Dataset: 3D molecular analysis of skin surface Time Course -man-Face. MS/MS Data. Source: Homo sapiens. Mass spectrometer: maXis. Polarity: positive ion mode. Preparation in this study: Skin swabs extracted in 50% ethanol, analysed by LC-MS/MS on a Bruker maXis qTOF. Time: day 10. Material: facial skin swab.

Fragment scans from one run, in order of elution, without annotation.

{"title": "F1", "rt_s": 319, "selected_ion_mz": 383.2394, "peakList": [[130.0480, 6], [155.0906, 7], [248.1395, 6], [276.2645, 6], [313.1927, 6], [330.2301, 7], [331.2291, 6], [381.2599, 52], [381.3296, 6], [383.2405, 100]]}

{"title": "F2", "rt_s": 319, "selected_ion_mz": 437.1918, "peakList": [[188.1063, 28], [221.1480, 25], [269.0770, 22], [336.1992, 25], [371.1249, 28], [386.7610, 23], [394.1349, 24], [434.7458, 23], [435.3312, 26], [437.1913, 100]]}

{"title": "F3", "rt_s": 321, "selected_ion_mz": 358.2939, "peakList": [[129.0602, 26], [203.1099, 29], [225.1466, 29], [239.9623, 25], [249.1465, 24], [268.1960, 26], [307.1147, 25], [319.1450, 27], [356.2355, 29], [358.2922, 100]]}

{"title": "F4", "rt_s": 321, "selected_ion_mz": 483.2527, "peakList": [[115.0761, 69], [121.0640, 62], [123.0827, 60], [221.1538, 63], [242.0479, 66], [315.2176, 63], [356.1754, 100], [369.1259, 74], [480.3612, 75], [481.2775, 78]]}

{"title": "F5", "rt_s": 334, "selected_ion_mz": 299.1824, "peakList": [[155.1478, 34], [175.0977, 29], [252.2702, 28], [255.2632, 26], [265.2225, 38], [275.2567, 32], [280.2588, 34], [282.2820, 77], [297.2482, 33], [299.1832, 100]]}

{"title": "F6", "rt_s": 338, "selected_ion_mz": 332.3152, "peakList": [[100.9497, 15], [119.0644, 19], [149.0602, 45], [174.9923, 15], [260.7522, 15], [296.2913, 20], [314.2985, 32], [314.3248, 15], [330.3007, 30], [332.3165, 100]]}

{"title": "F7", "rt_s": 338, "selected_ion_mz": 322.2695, "peakList": [[97.0526, 22], [136.9161, 23], [161.9920, 19], [189.1726, 22], [247.1152, 18], [277.2316, 23], [279.2135, 17], [280.1969, 17], [302.2205, 18], [322.2668, 100]]}

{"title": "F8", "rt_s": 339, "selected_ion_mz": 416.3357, "peakList": [[119.0825, 13], [120.0860, 10], [133.0613, 11], [135.0917, 12], [158.1094, 11], [191.1046, 11], [311.1394, 13], [348.1607, 11], [379.1199, 11], [416.3379, 100]]}

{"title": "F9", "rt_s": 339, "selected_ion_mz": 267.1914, "peakList": [[99.9762, 19], [128.0629, 21], [133.1073, 25], [143.8652, 23], [169.1542, 20], [195.0649, 21], [247.2001, 19], [251.1921, 24], [265.1805, 27], [267.1910, 100]]}

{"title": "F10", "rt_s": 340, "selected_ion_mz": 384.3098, "peakList": [[89.0334, 26], [136.9213, 53], [207.2096, 24], [219.0694, 25], [323.1058, 26], [343.1395, 26], [345.2331, 27], [359.1391, 25], [360.1497, 25], [384.3082, 100]]}

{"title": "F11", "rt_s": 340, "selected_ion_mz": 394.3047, "peakList": [[109.9570, 8], [110.0702, 12], [123.0432, 7], [128.9245, 6], [156.0759, 19], [311.1284, 10], [312.1253, 9], [391.2601, 7], [392.2124, 6], [394.3059, 100]]}

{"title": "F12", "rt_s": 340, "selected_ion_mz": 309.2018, "peakList": [[142.9372, 62], [169.0487, 21], [177.1288, 19], [241.2099, 17], [253.1561, 20], [253.2511, 17], [261.1959, 20], [294.1885, 19], [307.1561, 17], [309.2032, 100]]}

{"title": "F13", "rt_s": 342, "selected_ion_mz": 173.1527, "peakList": [[103.0737, 25], [119.0557, 22], [121.9770, 5], [130.9644, 28], [171.0706, 29], [173.1518, 100]]}

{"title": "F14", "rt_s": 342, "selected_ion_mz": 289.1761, "peakList": [[83.1180, 12], [94.9349, 11], [103.8580, 12], [131.0100, 11], [131.9640, 10], [169.1600, 11], [190.0771, 13], [253.8565, 11], [279.9956, 11], [289.1784, 100]]}

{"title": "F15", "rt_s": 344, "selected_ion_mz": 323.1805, "peakList": [[137.0978, 98], [153.1019, 72], [201.1437, 72], [221.1512, 60], [251.1713, 79], [253.7296, 100], [305.1721, 84], [305.2104, 77], [307.2095, 91], [321.2407, 65]]}

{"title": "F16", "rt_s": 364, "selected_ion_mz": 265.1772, "peakList": [[150.1364, 33], [157.9142, 5], [173.1488, 40], [177.0968, 55], [207.0920, 41], [249.1909, 37], [263.1227, 66], [263.2099, 45], [263.2341, 35], [265.1753, 100]]}

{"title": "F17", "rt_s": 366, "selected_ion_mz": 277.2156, "peakList": [[121.0988, 19], [121.1365, 25], [135.0755, 23], [139.0787, 21], [177.1261, 22], [181.1205, 27], [195.1429, 58], [223.1654, 20], [235.1647, 23], [277.2169, 100]]}

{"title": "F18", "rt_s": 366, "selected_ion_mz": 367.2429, "peakList": [[215.1748, 38], [286.0896, 46], [305.9270, 37], [319.1562, 39], [327.1669, 38], [333.2755, 38], [365.1337, 71], [365.2350, 79], [365.2639, 66], [367.2467, 100]]}

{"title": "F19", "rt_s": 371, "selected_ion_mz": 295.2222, "peakList": [[95.0785, 48], [121.1036, 38], [186.2223, 39], [219.2088, 37], [221.1217, 100], [222.1160, 49], [255.1424, 46], [271.2069, 49], [282.2013, 43], [293.2130, 58]]}

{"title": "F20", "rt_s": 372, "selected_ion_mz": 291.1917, "peakList": [[124.8467, 10], [218.1628, 6], [226.2292, 5], [247.1060, 6], [251.1048, 7], [272.2301, 6], [277.0258, 6], [289.1595, 9], [289.2117, 6], [291.1917, 100]]}

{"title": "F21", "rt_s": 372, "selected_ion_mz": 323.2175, "peakList": [[109.1007, 14], [123.1137, 17], [147.1180, 18], [182.0709, 19], [217.8866, 15], [266.1110, 15], [321.2011, 14], [321.2335, 33], [321.7103, 21], [323.2179, 100]]}

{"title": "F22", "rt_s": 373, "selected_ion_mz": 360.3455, "peakList": [[159.1470, 23], [247.1684, 24], [253.1525, 27], [271.0819, 26], [300.1889, 22], [317.1393, 24], [342.3345, 30], [345.2432, 22], [358.2971, 28], [360.3488, 100]]}

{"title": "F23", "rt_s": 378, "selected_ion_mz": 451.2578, "peakList": [[95.0862, 9], [207.1150, 12], [254.1831, 9], [296.0655, 17], [319.2841, 11], [339.1625, 9], [340.1633, 9], [372.1688, 9], [449.2876, 9], [451.2603, 100]]}

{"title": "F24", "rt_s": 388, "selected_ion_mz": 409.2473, "peakList": [[227.2012, 6], [228.2156, 4], [295.1715, 6], [309.1942, 4], [339.1540, 4], [340.1682, 4], [369.3484, 4], [371.1553, 5], [407.2338, 8], [409.2488, 100]]}

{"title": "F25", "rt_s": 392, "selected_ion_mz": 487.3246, "peakList": [[155.0684, 7], [195.1288, 6], [233.0544, 6], [330.8924, 6], [358.2559, 7], [445.2035, 6], [484.2650, 8], [485.2868, 39], [485.7887, 11], [487.3241, 100]]}

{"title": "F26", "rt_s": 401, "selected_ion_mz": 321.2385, "peakList": [[143.1048, 7], [185.1105, 7], [206.2282, 7], [209.1826, 9], [219.2640, 7], [281.2126, 10], [282.2482, 8], [319.1493, 7], [319.2205, 30], [321.2405, 100]]}

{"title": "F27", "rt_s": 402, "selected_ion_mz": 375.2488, "peakList": [[91.0618, 9], [131.8587, 7], [184.0395, 8], [253.1369, 7], [263.1228, 8], [275.9801, 7], [283.2820, 9], [288.9242, 7], [356.2283, 7], [375.2466, 100]]}

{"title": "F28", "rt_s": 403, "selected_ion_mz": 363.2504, "peakList": [[135.9790, 6], [149.0945, 6], [203.2292, 6], [252.8172, 6], [293.1650, 12], [293.1991, 6], [294.1879, 6], [343.2573, 7], [361.2346, 7], [363.2504, 100]]}

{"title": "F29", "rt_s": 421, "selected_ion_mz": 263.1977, "peakList": [[106.0028, 24], [128.0517, 15], [223.1714, 19], [261.0204, 16], [261.1212, 25], [261.1799, 10], [263.1980, 100]]}

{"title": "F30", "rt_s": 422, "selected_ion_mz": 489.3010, "peakList": [[227.0926, 14], [240.0986, 17], [255.2292, 22], [407.7166, 17], [427.1815, 13], [428.2723, 13], [487.2881, 72], [487.3571, 100], [487.7840, 46], [489.3012, 95]]}
